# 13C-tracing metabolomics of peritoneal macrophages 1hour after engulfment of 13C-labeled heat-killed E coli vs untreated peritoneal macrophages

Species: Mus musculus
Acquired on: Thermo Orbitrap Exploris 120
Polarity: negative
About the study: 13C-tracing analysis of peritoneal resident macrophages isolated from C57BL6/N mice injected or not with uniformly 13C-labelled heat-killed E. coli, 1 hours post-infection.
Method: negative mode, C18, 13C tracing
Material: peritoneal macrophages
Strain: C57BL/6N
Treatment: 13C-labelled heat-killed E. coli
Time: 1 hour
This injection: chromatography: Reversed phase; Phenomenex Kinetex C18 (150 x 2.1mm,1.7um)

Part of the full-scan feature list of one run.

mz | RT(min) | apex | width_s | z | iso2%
195.906 | 0.76 | 3.0e5 | 5 | - | -
89.024 | 0.77 | 2.3e5 | 1 | - | -
78.919 | 0.78 | 9.4e5 | 3 | - | -
120.032 | 0.78 | 2.0e5 | 3 | - | -
80.917 | 0.78 | 9.8e5 | 2 | - | -
134.895 | 0.79 | 6.1e5 | 2 | - | -
136.892 | 0.79 | 2.0e5 | 16 | - | -
180.067 | 0.79 | 1.1e5 | 3 | - | -
217.003 | 0.79 | 5.2e5 | 2 | - | -
130.087 | 0.79 | 3.9e5 | 4 | 1 | -
202.026 | 0.79 | 1.5e5 | 6 | 1 | -
126.965 | 0.80 | 6.7e5 | 2 | - | -
187.010 | 0.80 | 4.7e5 | 7 | 1 | 17
159.015 | 0.80 | 3.8e5 | 3 | 1 | 13
89.024 | 0.80 | 2.4e5 | 3 | - | -
132.982 | 0.80 | 2.0e5 | 2 | - | -
78.919 | 0.82 | 8.8e5 | 2 | - | -
117.929 | 0.82 | 3.9e5 | 16 | - | -
174.992 | 0.83 | 7.6e5 | 2 | - | -
126.965 | 0.83 | 6.8e5 | 5 | - | -
159.015 | 0.83 | 3.0e5 | 4 | 1 | -
235.974 | 0.83 | 7.3e5 | 6 | - | -
127.001 | 0.83 | 3.4e5 | 1 | - | -
83.025 | 0.84 | 3.3e5 | 4 | - | -
89.024 | 0.84 | 2.3e5 | 2 | - | -
127.001 | 0.85 | 3.1e5 | 4 | - | -
157.123 | 0.86 | 2.4e5 | 6 | - | -
100.986 | 0.86 | 1.6e5 | 9 | - | -
160.977 | 0.86 | 2.2e5 | 6 | - | -
174.992 | 0.87 | 9.1e5 | 3 | - | -
78.919 | 0.87 | 9.1e5 | 3 | - | -
89.024 | 0.87 | 2.1e5 | 2 | - | -
80.917 | 0.87 | 9.4e5 | 3 | - | -
120.032 | 0.88 | 2.0e5 | 2 | - | -
235.974 | 0.88 | 8.2e5 | 3 | - | -
126.965 | 0.89 | 6.6e5 | 2 | - | -
174.992 | 0.90 | 8.3e5 | 3 | - | -
160.977 | 0.90 | 2.2e5 | 3 | - | -
187.010 | 0.90 | 1.8e5 | 3 | - | -
120.032 | 0.91 | 1.9e5 | 3 | - | -
83.025 | 0.92 | 3.3e5 | 4 | - | -
80.917 | 0.92 | 9.5e5 | 3 | - | -
194.906 | 0.92 | 7.1e5 | 3 | - | -
126.905 | 0.92 | 1.7e5 | 4 | - | -
267.074 | 0.93 | 1.1e5 | 3 | 1 | -
89.024 | 0.93 | 2.3e5 | 3 | - | -
80.917 | 0.95 | 9.2e5 | 2 | - | -
141.017 | 0.95 | 7.9e5 | 2 | - | -
187.010 | 0.95 | 1.6e5 | 2 | - | -
174.992 | 0.97 | 7.0e5 | 1 | - | -
157.123 | 0.97 | 2.3e5 | 7 | - | -
251.104 | 0.97 | 1.3e5 | 2 | 1 | -
78.919 | 0.98 | 9.4e5 | 8 | - | -
80.917 | 0.98 | 9.2e5 | 2 | - | -
83.025 | 0.98 | 3.8e5 | 4 | 1 | -
235.974 | 0.99 | 8.9e5 | 4 | - | -
118.927 | 1.00 | 1.1e5 | 32 | - | -
193.963 | 1.00 | 3.0e5 | 16 | - | -
292.167 | 1.01 | 3.0e5 | 1 | 1 | -
192.965 | 1.01 | 1.0e6 | 3 | 1 | 38
220.960 | 1.01 | 7.8e5 | 2 | 1 | 40
174.955 | 1.01 | 7.2e5 | 2 | 1 | 42
160.977 | 1.01 | 5.0e5 | 2 | - | -
238.969 | 1.01 | 4.1e5 | 2 | 1 | 25
176.970 | 1.01 | 3.2e5 | 2 | 1 | 34
90.971 | 1.01 | 2.9e5 | 2 | - | -
188.972 | 1.01 | 2.4e5 | 1 | - | -
187.010 | 1.01 | 2.4e5 | 4 | - | -
224.923 | 1.01 | 2.0e5 | 1 | - | -
90.934 | 1.01 | 1.9e5 | 3 | - | -
130.965 | 1.01 | 1.9e5 | 2 | - | -
266.933 | 1.01 | 1.7e5 | 2 | - | -
392.965 | 1.01 | 1.7e5 | 1 | - | -
368.927 | 1.01 | 1.6e5 | 1 | - | -
370.923 | 1.01 | 1.4e5 | 1 | - | -
308.944 | 1.01 | 1.4e5 | 2 | - | -
176.934 | 1.01 | 1.3e5 | 3 | - | -
350.954 | 1.01 | 1.3e5 | 1 | - | -
220.996 | 1.01 | 1.1e5 | 2 | - | -
284.906 | 1.01 | 1.1e5 | 2 | - | -
118.966 | 1.01 | 9.5e4 | 2 | - | -
80.917 | 1.01 | 9.7e5 | 2 | - | -
132.982 | 1.01 | 6.7e5 | 2 | - | -
83.025 | 1.01 | 5.0e5 | 2 | - | -
221.958 | 1.01 | 4.2e5 | 45 | - | -
132.944 | 1.01 | 2.5e5 | 3 | - | -
231.979 | 1.01 | 1.4e5 | 2 | - | -
369.925 | 1.01 | 1.3e5 | 2 | - | -
326.917 | 1.01 | 1.2e5 | 2 | - | -
286.902 | 1.01 | 1.0e5 | 2 | - | -
150.955 | 1.01 | 9.5e4 | 4 | - | -
78.919 | 1.02 | 9.6e5 | 2 | - | -
126.965 | 1.02 | 6.9e5 | 7 | - | -
177.968 | 1.02 | 5.7e5 | 45 | - | -
143.916 | 1.02 | 5.3e5 | 4 | - | -
157.123 | 1.03 | 2.3e5 | 2 | - | -
151.953 | 1.04 | 1.7e5 | 7 | - | -
245.103 | 1.04 | 1.6e5 | 2 | 1 | -
193.963 | 1.05 | 4.8e5 | 4 | - | -
83.025 | 1.05 | 4.5e5 | 2 | - | -
121.030 | 1.06 | 1.1e5 | 9 | - | -
129.056 | 1.06 | 7.0e5 | 1 | 1 | -
96.970 | 1.06 | 4.8e5 | 4 | - | -
103.040 | 1.06 | 1.9e5 | 18 | - | -
96.970 | 1.07 | 5.1e5 | 1 | - | -
117.929 | 1.07 | 3.9e5 | 3 | 1 | -
85.029 | 1.07 | 3.6e5 | 2 | - | -
157.123 | 1.07 | 2.3e5 | 2 | - | -
219.087 | 1.07 | 1.1e5 | 2 | - | -
159.066 | 1.08 | 2.7e5 | 2 | - | -
114.934 | 1.08 | 2.0e5 | 43 | - | -
117.929 | 1.10 | 3.8e5 | 1 | - | -
80.917 | 1.10 | 9.6e5 | 2 | - | -
96.970 | 1.10 | 5.5e5 | 5 | - | -
89.024 | 1.10 | 2.3e5 | 7 | - | -
87.009 | 1.10 | 9.7e4 | 2 | - | -
126.905 | 1.10 | 2.1e5 | 12 | - | -
117.929 | 1.11 | 3.7e5 | 3 | - | -
157.123 | 1.11 | 2.5e5 | 2 | - | -
127.040 | 1.11 | 1.6e5 | 2 | - | -
103.040 | 1.12 | 2.9e5 | 1 | - | -
216.854 | 1.12 | 2.6e5 | 28 | - | -
68.014 | 1.12 | 1.8e5 | 20 | - | -
109.041 | 1.12 | 1.0e5 | 18 | - | -
103.040 | 1.13 | 2.5e5 | 2 | 1 | -
120.032 | 1.13 | 2.1e5 | 12 | 1 | -
192.965 | 1.13 | 1.8e5 | 5 | - | -
126.905 | 1.14 | 2.0e5 | 2 | - | -
87.045 | 1.14 | 1.7e5 | 2 | - | -
80.917 | 1.14 | 9.9e5 | 2 | - | -
78.919 | 1.14 | 9.6e5 | 8 | - | -
157.123 | 1.14 | 2.3e5 | 2 | - | -
132.923 | 1.14 | 1.4e5 | 20 | - | -
86.025 | 1.15 | 1.0e5 | 58 | - | -
143.071 | 1.15 | 1.3e5 | 26 | 1 | -
117.929 | 1.15 | 3.6e5 | 3 | - | -
89.024 | 1.15 | 2.6e5 | 2 | - | -
164.072 | 1.15 | 1.7e5 | 15 | - | -
141.017 | 1.17 | 8.1e5 | 4 | - | -
126.905 | 1.17 | 1.9e5 | 2 | - | -
68.014 | 1.17 | 1.7e5 | 4 | - | -
112.986 | 1.17 | 1.6e5 | 18 | - | -
127.001 | 1.18 | 3.2e5 | 12 | - | -
78.919 | 1.18 | 8.9e5 | 1 | - | -
83.025 | 1.18 | 5.1e5 | 11 | - | -
157.123 | 1.18 | 2.3e5 | 2 | - | -
173.082 | 1.19 | 3.0e5 | 1 | - | -
89.024 | 1.19 | 2.5e5 | 5 | 1 | -
120.032 | 1.19 | 2.2e5 | 3 | - | -
201.026 | 1.20 | 2.2e5 | 20 | - | -
68.014 | 1.20 | 1.8e5 | 11 | - | -
98.025 | 1.20 | 1.7e5 | 11 | - | -
99.006 | 1.20 | 1.5e5 | 9 | - | -
117.929 | 1.21 | 3.6e5 | 2 | - | -
78.919 | 1.21 | 9.4e5 | 6 | - | -
141.017 | 1.22 | 9.0e5 | 5 | - | -
136.892 | 1.22 | 1.4e5 | 14 | - | -
147.959 | 1.22 | 1.3e5 | 11 | - | -
80.917 | 1.22 | 9.8e5 | 4 | - | -
157.123 | 1.22 | 2.4e5 | 4 | - | -
126.905 | 1.22 | 2.1e5 | 2 | - | -
101.024 | 1.23 | 1.4e5 | 2 | - | -
93.021 | 1.24 | 1.1e5 | 6 | - | -
97.041 | 1.24 | 9.8e4 | 61 | - | -
75.009 | 1.24 | 1.9e5 | 3 | - | -
115.051 | 1.24 | 1.0e5 | 47 | - | -
117.929 | 1.26 | 3.5e5 | 3 | - | -
126.905 | 1.26 | 2.2e5 | 3 | - | -
83.025 | 1.27 | 4.4e5 | 2 | - | -
121.030 | 1.27 | 1.9e5 | 3 | - | -
147.959 | 1.28 | 1.2e5 | 4 | - | -
96.970 | 1.28 | 4.3e5 | 4 | - | -
80.917 | 1.29 | 9.6e5 | 2 | - | -
157.123 | 1.30 | 2.3e5 | 2 | - | -
89.024 | 1.30 | 2.2e5 | 2 | - | -
101.024 | 1.30 | 1.3e5 | 5 | - | -
141.017 | 1.30 | 9.9e5 | 5 | - | -
217.003 | 1.30 | 5.8e5 | 9 | - | -
89.024 | 1.31 | 2.6e5 | 3 | - | -
103.040 | 1.31 | 2.0e5 | 7 | - | -
98.025 | 1.31 | 1.7e5 | 16 | - | -
80.917 | 1.32 | 9.8e5 | 3 | - | -
126.965 | 1.32 | 7.1e5 | 11 | - | -
117.929 | 1.32 | 3.4e5 | 3 | - | -
126.905 | 1.33 | 2.1e5 | 4 | - | -
103.040 | 1.33 | 2.1e5 | 2 | - | -
78.919 | 1.36 | 9.5e5 | 13 | - | -
80.917 | 1.36 | 9.4e5 | 2 | - | -
117.929 | 1.36 | 3.4e5 | 2 | - | -
157.123 | 1.36 | 2.2e5 | 3 | - | -
141.017 | 1.36 | 9.5e5 | 2 | - | -
120.032 | 1.36 | 2.2e5 | 4 | - | -
193.963 | 1.36 | 1.2e5 | 16 | - | -
127.001 | 1.38 | 3.8e5 | 9 | - | -
101.024 | 1.39 | 1.5e5 | 7 | 1 | -
141.017 | 1.40 | 9.8e5 | 3 | - | -
80.917 | 1.42 | 9.4e5 | 3 | - | -
93.021 | 1.42 | 1.2e5 | 8 | - | -
120.032 | 1.42 | 2.1e5 | 6 | - | -
126.905 | 1.43 | 2.1e5 | 3 | - | -
103.040 | 1.44 | 2.1e5 | 1 | - | -
68.014 | 1.44 | 1.6e5 | 6 | - | -
141.017 | 1.45 | 9.8e5 | 4 | - | -
127.001 | 1.46 | 4.0e5 | 4 | - | -
112.986 | 1.46 | 1.9e5 | 19 | - | -
117.929 | 1.46 | 3.7e5 | 4 | - | -
103.040 | 1.46 | 2.1e5 | 1 | - | -
96.960 | 1.46 | 1.2e5 | 45 | - | -
89.024 | 1.46 | 2.5e5 | 2 | - | -
101.024 | 1.46 | 1.4e5 | 6 | - | -
121.030 | 1.46 | 1.1e5 | 10 | - | -
187.098 | 1.47 | 3.8e5 | 2 | 1 | -
74.025 | 1.48 | 1.0e5 | 2 | - | -
126.965 | 1.49 | 7.0e5 | 4 | - | -
103.040 | 1.49 | 2.1e5 | 4 | - | -
127.001 | 1.50 | 4.1e5 | 2 | - | -
120.032 | 1.50 | 2.2e5 | 3 | - | -
129.056 | 1.51 | 1.7e5 | 7 | - | -
141.017 | 1.51 | 1.0e6 | 2 | - | -
80.917 | 1.51 | 9.6e5 | 1 | - | -
217.003 | 1.51 | 5.8e5 | 6 | - | -
147.959 | 1.51 | 1.2e5 | 13 | - | -
157.123 | 1.51 | 2.5e5 | 9 | - | -
96.970 | 1.51 | 2.3e5 | 6 | - | -
127.001 | 1.52 | 4.0e5 | 2 | - | -
201.026 | 1.53 | 1.8e5 | 2 | - | -
74.025 | 1.53 | 1.2e5 | 4 | - | -
89.024 | 1.53 | 2.6e5 | 5 | - | -
129.056 | 1.53 | 1.8e5 | 4 | - | -
115.076 | 1.54 | 1.1e5 | 2 | - | -
157.123 | 1.54 | 2.3e5 | 1 | - | -
120.032 | 1.55 | 1.8e5 | 1 | - | -
127.001 | 1.56 | 4.2e5 | 3 | - | -
80.917 | 1.56 | 9.7e5 | 3 | - | -
147.959 | 1.56 | 1.2e5 | 1 | - | -
157.123 | 1.57 | 2.6e5 | 2 | - | -
89.024 | 1.57 | 2.5e5 | 3 | - | -
117.929 | 1.57 | 3.4e5 | 4 | - | -
126.905 | 1.57 | 1.9e5 | 2 | - | -
126.965 | 1.58 | 7.1e5 | 5 | - | -
157.123 | 1.58 | 2.4e5 | 2 | - | -
112.986 | 1.59 | 2.1e5 | 5 | - | -
98.025 | 1.59 | 1.7e5 | 21 | - | -
93.021 | 1.59 | 1.1e5 | 4 | - | -
217.003 | 1.59 | 5.8e5 | 2 | - | -
103.040 | 1.59 | 2.1e5 | 4 | - | -
75.009 | 1.59 | 1.5e5 | 7 | - | -
129.056 | 1.60 | 1.8e5 | 1 | - | -
126.905 | 1.60 | 1.7e5 | 1 | - | -
80.917 | 1.60 | 9.6e5 | 1 | - | -
101.024 | 1.60 | 1.4e5 | 3 | - | -
126.905 | 1.62 | 2.0e5 | 9 | - | -
201.026 | 1.63 | 2.1e5 | 14 | - | -
80.917 | 1.63 | 1.0e6 | 2 | - | -
127.001 | 1.64 | 5.4e5 | 3 | - | -
217.003 | 1.65 | 6.9e5 | 7 | - | -
187.098 | 1.66 | 9.5e5 | 1 | 1 | -
80.917 | 1.67 | 9.9e5 | 2 | - | -
213.077 | 1.67 | 5.4e5 | 2 | 1 | -
203.092 | 1.67 | 2.8e5 | 13 | - | -
174.955 | 1.67 | 2.0e5 | 19 | - | -
245.103 | 1.67 | 7.6e5 | 2 | 1 | -
227.093 | 1.67 | 6.3e5 | 3 | 1 | -
134.047 | 1.67 | 3.4e5 | 1 | - | -
347.135 | 1.67 | 2.6e5 | 1 | 1 | -
259.082 | 1.67 | 1.9e5 | 2 | 1 | -
199.007 | 1.67 | 1.3e5 | 1 | - | -
345.028 | 1.67 | 1.0e5 | 1 | - | -
243.087 | 1.68 | 3.2e5 | 2 | 1 | -
182.046 | 1.68 | 1.0e5 | 1 | - | -
241.072 | 1.69 | 2.0e5 | 1 | - | -
164.072 | 1.69 | 1.5e5 | 1 | - | -
271.082 | 1.69 | 1.1e5 | 3 | - | -
229.108 | 1.69 | 7.7e5 | 1 | 1 | -
145.087 | 1.69 | 3.3e5 | 2 | 1 | -
186.114 | 1.69 | 1.5e5 | 2 | - | -
214.119 | 1.69 | 1.3e5 | 1 | - | -
203.082 | 1.69 | 8.5e5 | 2 | 1 | -
247.119 | 1.69 | 3.6e5 | 1 | - | -
267.081 | 1.69 | 2.1e5 | 1 | - | -
137.024 | 1.69 | 1.7e5 | 1 | - | -
293.151 | 1.69 | 1.6e5 | 1 | - | -
204.124 | 1.69 | 1.0e5 | 1 | - | -
199.098 | 1.70 | 5.6e5 | 2 | 1 | -
263.140 | 1.70 | 2.3e5 | 1 | - | -
155.108 | 1.70 | 1.3e5 | 2 | - | -
179.035 | 1.70 | 9.8e4 | 1 | - | -
78.919 | 1.71 | 1.0e6 | 6 | - | -
103.040 | 1.71 | 8.2e5 | 1 | - | -
159.103 | 1.71 | 3.8e5 | 3 | - | -
359.044 | 1.71 | 1.1e5 | 1 | - | -
243.171 | 1.71 | 6.1e5 | 2 | 1 | -
85.029 | 1.71 | 5.6e5 | 1 | - | -
327.135 | 1.71 | 5.5e5 | 1 | - | -
213.012 | 1.71 | 3.5e5 | 1 | - | -
233.103 | 1.71 | 1.1e5 | 8 | - | -
157.087 | 1.72 | 3.9e5 | 4 | - | -
185.028 | 1.72 | 2.3e5 | 1 | - | -
283.083 | 1.72 | 2.1e5 | 1 | - | -
255.087 | 1.72 | 4.8e5 | 2 | 1 | -
261.134 | 1.73 | 7.7e5 | 1 | - | -
360.239 | 1.73 | 1.1e5 | 1 | - | -
207.012 | 1.73 | 7.9e5 | 1 | - | -
503.214 | 1.73 | 1.1e5 | 3 | - | -
277.156 | 1.74 | 9.3e5 | 1 | 1 | -
182.009 | 1.74 | 4.3e5 | 1 | - | -
353.049 | 1.74 | 3.7e5 | 1 | - | -
153.092 | 1.74 | 2.4e5 | 1 | - | -
289.102 | 1.74 | 3.6e5 | 1 | - | -
231.124 | 1.74 | 1.7e5 | 6 | - | -
275.150 | 1.74 | 6.4e5 | 5 | - | -
251.969 | 1.74 | 4.3e5 | 1 | - | -
213.113 | 1.74 | 3.9e5 | 11 | - | -
183.103 | 1.74 | 3.7e5 | 4 | - | -
231.160 | 1.74 | 2.2e5 | 3 | - | -
353.161 | 1.74 | 1.2e5 | 3 | - | -
185.075 | 1.74 | 1.1e5 | 1 | - | -
205.144 | 1.74 | 1.0e5 | 2 | - | -
295.122 | 1.75 | 4.4e5 | 2 | - | -
347.135 | 1.75 | 3.4e5 | 5 | - | -
263.150 | 1.75 | 1.4e5 | 2 | - | -
383.171 | 1.75 | 1.2e5 | 4 | - | -
364.125 | 1.75 | 1.2e5 | 3 | - | -
337.106 | 1.75 | 1.1e5 | 3 | - | -
214.145 | 1.75 | 3.3e5 | 1 | - | -
333.119 | 1.75 | 2.9e5 | 3 | - | -
263.114 | 1.75 | 2.3e5 | 3 | - | -
463.092 | 1.75 | 2.1e5 | 2 | - | -
277.129 | 1.75 | 1.7e5 | 6 | - | -
411.202 | 1.75 | 1.5e5 | 3 | - | -
244.985 | 1.75 | 1.3e5 | 1 | - | -
485.239 | 1.75 | 1.2e5 | 3 | - | -
201.077 | 1.76 | 1.0e6 | 5 | - | -
217.108 | 1.76 | 7.4e5 | 4 | - | -
234.064 | 1.76 | 7.3e5 | 1 | 2 | -
239.129 | 1.76 | 4.8e5 | 1 | - | -
333.192 | 1.76 | 4.0e5 | 4 | 1 | -
408.151 | 1.76 | 3.2e5 | 2 | - | -
189.113 | 1.76 | 2.7e5 | 1 | - | -
210.041 | 1.76 | 2.6e5 | 1 | - | -
323.090 | 1.76 | 2.5e5 | 2 | - | -
165.056 | 1.76 | 2.1e5 | 2 | - | -
293.107 | 1.76 | 1.8e5 | 2 | - | -
405.049 | 1.76 | 1.5e5 | 2 | - | -
231.087 | 1.76 | 3.6e5 | 6 | - | -
350.109 | 1.76 | 2.7e5 | 2 | - | -
381.132 | 1.76 | 2.1e5 | 2 | - | -
101.061 | 1.76 | 2.0e5 | 19 | - | -
290.133 | 1.76 | 2.0e5 | 5 | - | -
391.161 | 1.76 | 1.6e5 | 7 | - | -
157.069 | 1.76 | 1.6e5 | 3 | - | -
168.067 | 1.76 | 1.3e5 | 1 | - | -
217.072 | 1.76 | 1.2e5 | 5 | - | -
339.181 | 1.76 | 1.2e5 | 3 | - | -
422.167 | 1.76 | 1.2e5 | 5 | - | -
369.132 | 1.76 | 1.1e5 | 1 | - | -
385.223 | 1.76 | 1.0e5 | 2 | - | -
333.156 | 1.77 | 9.3e5 | 7 | 1 | -
245.139 | 1.77 | 6.7e5 | 4 | 1 | -
483.152 | 1.77 | 4.3e5 | 1 | - | -
247.072 | 1.77 | 3.6e5 | 1 | - | -
247.119 | 1.77 | 3.0e5 | 4 | - | -
242.070 | 1.77 | 2.8e5 | 1 | - | -
396.151 | 1.77 | 1.6e5 | 2 | - | -
531.245 | 1.77 | 1.6e5 | 2 | - | -
263.186 | 1.77 | 1.6e5 | 1 | - | -
321.192 | 1.77 | 1.2e5 | 2 | - | -
97.029 | 1.77 | 1.1e5 | 6 | - | -
521.133 | 1.77 | 1.0e5 | 2 | - | -
201.113 | 1.77 | 5.9e5 | 5 | - | -
253.047 | 1.77 | 2.7e5 | 1 | - | -
181.087 | 1.77 | 2.5e5 | 4 | - | -
391.234 | 1.77 | 1.9e5 | 3 | - | -
321.111 | 1.77 | 1.5e5 | 3 | - | -
348.130 | 1.77 | 1.4e5 | 3 | - | -
161.064 | 1.77 | 1.2e5 | 2 | - | -
149.061 | 1.78 | 7.9e5 | 1 | - | -
519.149 | 1.78 | 5.6e5 | 2 | 1 | -
207.106 | 1.78 | 5.6e5 | 2 | - | -
189.077 | 1.78 | 3.8e5 | 1 | - | -
261.171 | 1.78 | 1.9e5 | 3 | - | -
247.082 | 1.78 | 1.8e5 | 5 | - | -
163.076 | 1.78 | 1.6e5 | 5 | - | -
466.193 | 1.78 | 1.3e5 | 2 | - | -
276.153 | 1.78 | 1.1e5 | 4 | - | -
358.195 | 1.78 | 1.1e5 | 3 | - | -
375.166 | 1.78 | 1.0e6 | 6 | 1 | -
303.145 | 1.78 | 1.0e6 | 5 | 1 | -
339.003 | 1.78 | 8.3e5 | 5 | - | -
229.145 | 1.78 | 8.3e5 | 4 | 1 | -
329.124 | 1.78 | 5.0e5 | 8 | - | -
255.124 | 1.78 | 4.8e5 | 11 | - | -
271.155 | 1.78 | 4.1e5 | 17 | - | -
243.087 | 1.78 | 3.3e5 | 7 | - | -
315.657 | 1.78 | 2.2e5 | 1 | - | -
406.172 | 1.78 | 2.2e5 | 3 | - | -
511.183 | 1.78 | 2.1e5 | 1 | - | -
307.095 | 1.78 | 2.0e5 | 4 | - | -
245.176 | 1.78 | 1.7e5 | 3 | - | -
306.128 | 1.78 | 1.5e5 | 2 | - | -
